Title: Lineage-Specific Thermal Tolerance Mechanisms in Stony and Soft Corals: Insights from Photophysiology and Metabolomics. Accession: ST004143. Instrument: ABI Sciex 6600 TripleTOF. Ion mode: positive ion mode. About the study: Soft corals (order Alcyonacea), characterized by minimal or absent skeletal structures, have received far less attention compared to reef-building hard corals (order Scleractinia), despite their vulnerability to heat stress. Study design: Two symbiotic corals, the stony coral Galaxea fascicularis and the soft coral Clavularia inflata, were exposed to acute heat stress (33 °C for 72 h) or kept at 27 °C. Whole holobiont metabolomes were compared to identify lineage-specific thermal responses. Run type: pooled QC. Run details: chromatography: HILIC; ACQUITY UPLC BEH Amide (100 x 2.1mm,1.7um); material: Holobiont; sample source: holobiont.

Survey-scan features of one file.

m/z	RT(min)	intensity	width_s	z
439.389	1.97	1.4e6	7	-
466.400	1.97	1.2e6	3	-
888.597	1.97	1.1e6	9	-
330.336	1.97	1.1e6	5	-
256.132	1.99	1.3e7	7	1
760.584	1.99	6.3e6	16	-
993.693	1.99	6.3e6	13	1
512.267	1.99	5.4e6	7	-
758.567	1.99	4.8e6	11	1
965.663	1.99	3.2e6	9	-
487.192	1.99	3.0e6	16	-
433.108	1.99	2.9e6	8	-
421.354	1.99	2.5e6	7	-
178.109	1.99	2.5e6	15	-
443.166	1.99	2.0e6	17	-
323.149	1.99	1.9e6	9	-
152.082	1.99	1.8e6	81	-
125.107	1.99	1.5e6	23	-
169.069	1.99	1.4e6	5	-
333.158	1.99	1.4e6	7	-
97.040	1.99	1.4e6	23	-
421.118	1.99	1.2e6	7	-
405.213	1.99	1.2e6	5	-
562.431	2.00	1.1e7	7	1
615.209	2.00	7.7e6	9	-
198.095	2.00	5.7e6	7	-
474.379	2.00	3.7e6	12	-
222.057	2.00	3.5e6	9	-
781.485	2.00	2.2e6	5	-
109.028	2.00	2.2e6	8	-
160.097	2.00	2.1e6	22	-
673.234	2.00	1.8e6	15	-
140.034	2.00	1.6e6	16	-
261.088	2.00	1.5e6	6	-
228.124	2.00	1.1e6	9	-
175.050	2.01	7.2e6	32	-
292.129	2.01	2.7e6	11	-
199.098	2.01	2.1e6	77	-
202.109	2.01	1.8e6	83	-
724.572	2.01	1.8e6	5	-
158.071	2.01	1.8e6	5	-
239.104	2.01	1.7e6	34	-
86.060	2.01	1.4e6	49	-
819.290	2.01	1.1e6	15	-
139.061	2.01	1.1e6	5	-
710.557	2.02	1.5e7	4	1
96.044	2.02	1.2e7	9	-
398.327	2.02	8.7e6	5	1
767.470	2.02	7.8e6	7	1
745.487	2.02	3.1e6	5	1
379.148	2.02	2.4e6	11	-
80.050	2.02	2.3e6	20	-
184.046	2.02	2.2e6	7	-
750.547	2.02	1.8e6	3	-
748.572	2.02	1.6e6	13	-
156.049	2.02	1.3e6	3	-
178.097	2.02	1.3e6	16	-
742.575	2.02	1.3e6	9	-
139.087	2.02	1.2e6	14	-
667.275	2.02	1.2e6	8	-
168.066	2.03	1.5e7	9	-
842.589	2.03	9.9e6	11	1
658.246	2.03	9.1e6	18	1
346.332	2.03	9.0e6	38	-
586.371	2.03	7.7e6	5	1
98.060	2.03	5.4e6	8	-
277.227	2.03	4.4e6	3	-
533.198	2.03	3.5e6	30	-
761.588	2.03	2.9e6	14	-
389.353	2.03	2.9e6	3	-
530.494	2.03	2.7e6	5	-
529.224	2.03	2.2e6	8	-
127.039	2.03	2.0e6	11	-
196.169	2.03	1.8e6	3	-
416.279	2.03	1.7e6	4	-
177.088	2.03	1.5e6	18	-
258.097	2.03	1.4e6	16	-
110.060	2.03	1.3e6	5	-
188.118	2.03	1.2e6	18	-
152.118	2.03	1.2e6	7	-
563.204	2.03	1.1e6	5	-
614.255	2.04	3.2e6	8	1
494.348	2.04	3.0e6	13	-
81.045	2.04	2.2e6	27	-
652.254	2.04	1.6e6	16	-
154.061	2.04	1.6e6	26	-
645.234	2.04	1.5e6	13	-
242.248	2.04	1.3e6	16	-
216.124	2.04	1.3e6	17	-
403.161	2.04	1.3e6	5	-
546.400	2.04	1.3e6	3	-
75.055	2.04	1.2e6	11	-
812.616	2.05	1.5e7	13	1
696.541	2.05	8.8e6	5	1
534.400	2.05	5.9e6	4	1
832.595	2.05	5.4e6	17	1
534.488	2.05	3.8e6	5	-
516.478	2.05	1.9e6	4	-
438.369	2.05	1.8e6	4	-
333.129	2.05	1.7e6	9	-
